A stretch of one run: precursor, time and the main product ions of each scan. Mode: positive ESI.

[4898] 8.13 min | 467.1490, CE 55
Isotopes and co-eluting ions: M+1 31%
227.034=89,209.024=210,204.018=878,186.008=999,179.086=234,178.078=88,167.997=64,161.012=157,160.028=64,56.966=271

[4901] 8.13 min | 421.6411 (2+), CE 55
204.018=146,186.008=179,180.089=125,179.086=999,178.078=473,178.039=67,160.028=151

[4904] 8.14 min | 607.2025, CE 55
208.040=81,190.029=178,187.066=83,180.089=98,179.086=999,178.078=449,164.050=875,163.066=102,138.071=114,97.008=86

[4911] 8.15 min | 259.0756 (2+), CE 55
291.054=46,273.044=242,271.064=102,255.033=89,253.054=98,241.054=201,180.089=162,179.086=999,178.078=915,56.966=54

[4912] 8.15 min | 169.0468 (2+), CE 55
304.866=137,187.103=194,187.066=96,185.086=108,179.086=233,178.078=263,164.050=999,163.066=185,70.066=61,56.966=443

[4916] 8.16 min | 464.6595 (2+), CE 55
364.086=74,243.056=47,209.024=69,204.018=362,186.008=367,180.089=139,179.086=999,178.078=467

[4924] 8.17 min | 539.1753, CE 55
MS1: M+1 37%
183.019=209,180.089=109,179.086=999,178.078=474,165.009=212,140.014=42,96.024=82

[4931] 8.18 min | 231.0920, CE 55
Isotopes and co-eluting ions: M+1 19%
231.092=999,189.045=15,187.102=19,187.066=24,178.078=31,164.050=324,154.908=18,146.040=23,138.071=117

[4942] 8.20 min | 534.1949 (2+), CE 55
207.056=92,189.045=91,180.089=115,179.086=999,178.078=496,164.050=298,163.066=148

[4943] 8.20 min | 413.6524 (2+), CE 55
188.041=76,180.089=111,179.086=999,178.078=362,110.072=45,91.055=69,72.082=46

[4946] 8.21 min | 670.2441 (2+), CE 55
364.085=86,209.024=79,204.018=378,186.008=439,180.089=177,179.086=999,178.078=343,161.012=46,129.103=110

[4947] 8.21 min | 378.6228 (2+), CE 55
273.044=73,271.064=60,253.054=61,241.054=57,180.089=114,179.086=999,178.078=380

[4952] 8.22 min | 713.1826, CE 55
180.089=80,179.086=999,178.078=319

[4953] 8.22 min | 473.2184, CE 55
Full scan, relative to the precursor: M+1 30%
180.089=58,179.086=999,178.078=592,110.072=77

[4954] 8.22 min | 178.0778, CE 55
178.077=999,176.062=6

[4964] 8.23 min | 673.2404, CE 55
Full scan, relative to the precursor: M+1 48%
348.108=43,188.041=394,180.089=83,179.086=999,178.078=257,170.030=171,145.035=60

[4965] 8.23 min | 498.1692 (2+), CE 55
273.044=88,271.064=109,253.054=97,241.054=77,204.018=76,186.007=88,180.089=142,179.086=999,178.078=397,120.081=55

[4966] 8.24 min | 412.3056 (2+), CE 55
283.263=713,202.108=698,179.086=999,145.050=677,123.117=317,102.092=552,91.055=545,84.081=381,81.071=515,72.082=343

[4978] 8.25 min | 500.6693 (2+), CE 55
364.085=43,204.018=235,186.008=313,180.089=78,179.086=999,178.078=339,136.076=117,116.071=106,86.061=52,70.066=58

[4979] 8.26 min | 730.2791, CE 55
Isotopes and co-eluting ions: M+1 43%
245.081=220,227.070=143,209.023=210,204.018=953,186.007=999,184.065=112,179.086=206,161.012=187,160.028=247,56.966=370

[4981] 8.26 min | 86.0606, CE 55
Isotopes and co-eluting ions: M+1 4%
86.061=999,69.034=140,68.050=10

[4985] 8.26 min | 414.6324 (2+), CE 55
188.041=41,182.034=53,180.089=139,179.086=999,178.078=484,164.023=114

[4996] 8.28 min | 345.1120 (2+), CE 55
304.871=50,209.024=78,204.018=420,186.008=526,180.089=118,179.086=999,178.078=677,167.997=47,161.012=64,56.966=102

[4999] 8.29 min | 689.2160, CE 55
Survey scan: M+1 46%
227.034=49,209.024=115,204.018=773,186.008=999,179.086=111,167.997=92,161.012=148,160.028=66,143.002=66,56.966=261

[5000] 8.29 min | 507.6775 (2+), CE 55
364.086=75,209.023=70,204.018=484,186.008=668,180.089=126,179.086=999,178.078=357,167.997=62,87.045=50,86.061=155

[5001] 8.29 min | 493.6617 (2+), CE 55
204.018=233,186.008=290,180.089=106,179.086=999,178.078=366,160.028=41,70.066=133

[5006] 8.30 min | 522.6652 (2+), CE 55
364.086=59,209.024=78,204.018=387,186.008=466,180.089=177,179.086=999,178.078=500,160.028=61,126.092=60,84.081=58

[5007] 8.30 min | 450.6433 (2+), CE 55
245.081=46,211.144=75,183.149=50,180.089=160,179.086=999,178.078=353,127.087=75,84.081=44,72.082=79

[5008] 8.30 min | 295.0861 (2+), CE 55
273.044=238,255.033=79,241.054=206,182.034=118,180.089=117,179.086=999,178.078=870,164.023=246,128.002=80,56.966=162

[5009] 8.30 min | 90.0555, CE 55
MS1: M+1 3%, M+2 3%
90.056=999,73.048=486

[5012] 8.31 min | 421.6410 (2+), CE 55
364.085=47,263.082=255,204.018=207,186.008=231,180.089=117,179.086=999,178.078=481,178.039=90,160.028=228,142.018=49

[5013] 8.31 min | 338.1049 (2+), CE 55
273.044=210,241.054=192,204.018=171,186.008=235,180.089=110,179.086=999,178.078=528,178.039=82,160.028=173,56.966=139

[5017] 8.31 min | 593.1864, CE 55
180.089=86,179.086=999,178.078=519,149.050=304,147.035=72,140.013=49,132.024=331,124.019=70,122.040=136,120.024=62

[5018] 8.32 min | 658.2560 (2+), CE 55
348.109=61,188.041=170,180.089=99,179.086=999,178.078=346,170.030=87

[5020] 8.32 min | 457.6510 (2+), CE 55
204.018=63,186.008=68,180.089=154,179.086=999,178.078=390,110.072=59

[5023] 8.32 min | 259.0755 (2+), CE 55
273.044=231,271.064=95,255.033=112,253.054=113,241.054=207,202.848=68,180.089=137,179.086=999,178.078=915,99.971=56

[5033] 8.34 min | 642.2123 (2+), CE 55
368.081=133,350.070=78,273.044=110,271.064=110,253.054=109,241.054=95,208.013=74,180.089=127,179.086=999,178.078=378

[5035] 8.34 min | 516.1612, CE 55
209.024=45,204.018=232,186.008=245,180.089=155,179.086=999,178.078=730,120.081=96,56.966=82

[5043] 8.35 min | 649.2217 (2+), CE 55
364.086=61,204.018=186,186.008=222,180.089=228,179.086=999,178.078=406,159.071=81,132.024=141

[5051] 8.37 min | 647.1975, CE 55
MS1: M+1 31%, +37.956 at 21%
180.089=88,179.086=999,178.078=561,159.071=247,150.034=94,134.039=101,132.024=462,122.040=63,120.024=92

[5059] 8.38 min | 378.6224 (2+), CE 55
273.044=63,271.064=56,253.054=50,241.054=54,180.089=112,179.086=999,178.078=364

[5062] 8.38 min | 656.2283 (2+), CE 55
364.086=75,209.024=49,204.018=268,186.008=277,180.089=149,179.086=999,178.078=387,142.050=40

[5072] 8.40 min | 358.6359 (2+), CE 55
245.081=134,227.070=96,202.075=42,184.065=44,180.089=135,179.086=999,178.078=519,163.030=40,136.062=119

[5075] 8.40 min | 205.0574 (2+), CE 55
179.086=385,178.078=376,162.056=81,149.024=651,134.060=59,121.048=144,121.029=139,120.081=111,120.045=999,92.050=153

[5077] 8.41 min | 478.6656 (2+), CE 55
280.082=69,180.089=140,179.086=999,178.078=351

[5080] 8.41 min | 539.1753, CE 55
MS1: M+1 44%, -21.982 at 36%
183.020=202,180.089=116,179.086=999,178.078=496,165.009=204,131.069=40,130.065=89,96.024=73

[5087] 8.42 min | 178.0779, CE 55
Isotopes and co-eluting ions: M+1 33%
178.077=999,176.062=5

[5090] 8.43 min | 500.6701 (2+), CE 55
364.086=51,209.024=54,204.018=329,186.008=424,180.089=170,179.086=999,178.078=388,120.081=52,86.061=75

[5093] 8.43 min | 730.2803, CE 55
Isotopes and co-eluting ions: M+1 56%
245.081=235,227.070=108,209.024=210,204.018=999,186.008=925,179.086=299,178.078=168,161.012=179,160.028=235,56.966=362

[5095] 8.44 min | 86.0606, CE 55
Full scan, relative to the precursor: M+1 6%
86.061=999,69.034=136,68.050=10

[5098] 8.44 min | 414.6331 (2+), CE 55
182.034=69,180.089=104,179.086=999,178.078=398,164.023=138

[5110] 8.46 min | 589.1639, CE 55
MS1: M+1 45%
273.044=999,271.064=424,255.033=305,253.054=445,241.054=891,190.003=316,179.086=926,178.078=385,146.997=353,56.966=380

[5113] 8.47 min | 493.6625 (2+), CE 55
364.086=51,273.044=48,241.054=48,204.018=306,186.008=372,180.089=120,179.086=999,178.078=429,160.028=52,86.061=46

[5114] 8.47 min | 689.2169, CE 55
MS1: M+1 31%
245.108=240,209.024=194,204.018=859,200.023=122,186.008=999,179.086=529,178.078=195,175.028=118,161.012=170,56.966=339

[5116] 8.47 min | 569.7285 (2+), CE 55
342.134=94,324.123=65,299.128=79,204.018=105,186.008=120,180.089=93,179.086=999,178.078=408,160.028=45

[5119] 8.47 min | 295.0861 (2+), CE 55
273.043=153,241.054=140,202.825=67,182.034=102,180.089=112,179.086=999,178.078=780,164.023=274,128.002=85,56.966=152

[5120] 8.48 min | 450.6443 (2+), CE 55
273.044=54,271.065=43,253.054=58,245.081=44,241.054=52,190.003=42,180.089=174,179.086=999,178.078=402,110.072=43

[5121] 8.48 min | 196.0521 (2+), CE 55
180.089=149,179.086=999,178.078=575,177.070=49,167.086=147,164.023=147,146.013=103,128.002=127,97.992=67,56.966=315

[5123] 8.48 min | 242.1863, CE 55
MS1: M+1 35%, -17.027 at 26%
225.160=649,197.165=545,152.144=358,141.102=999,113.108=890,113.035=235,112.076=386,86.097=633,85.040=480,84.081=937

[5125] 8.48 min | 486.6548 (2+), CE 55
368.081=79,273.044=119,271.065=101,253.054=112,241.054=117,208.013=63,190.003=93,180.089=124,179.086=999,178.078=421

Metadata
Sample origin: Bacteroides fragilis
Mass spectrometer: Thermo Q-Exactive HF
Treatment: 13C-labelled inulin tracer
Method: Fmoc-derivatization-LC-HRMS
Time: 24 h
Strain: ATCC 25285
Material: microbial cells
Run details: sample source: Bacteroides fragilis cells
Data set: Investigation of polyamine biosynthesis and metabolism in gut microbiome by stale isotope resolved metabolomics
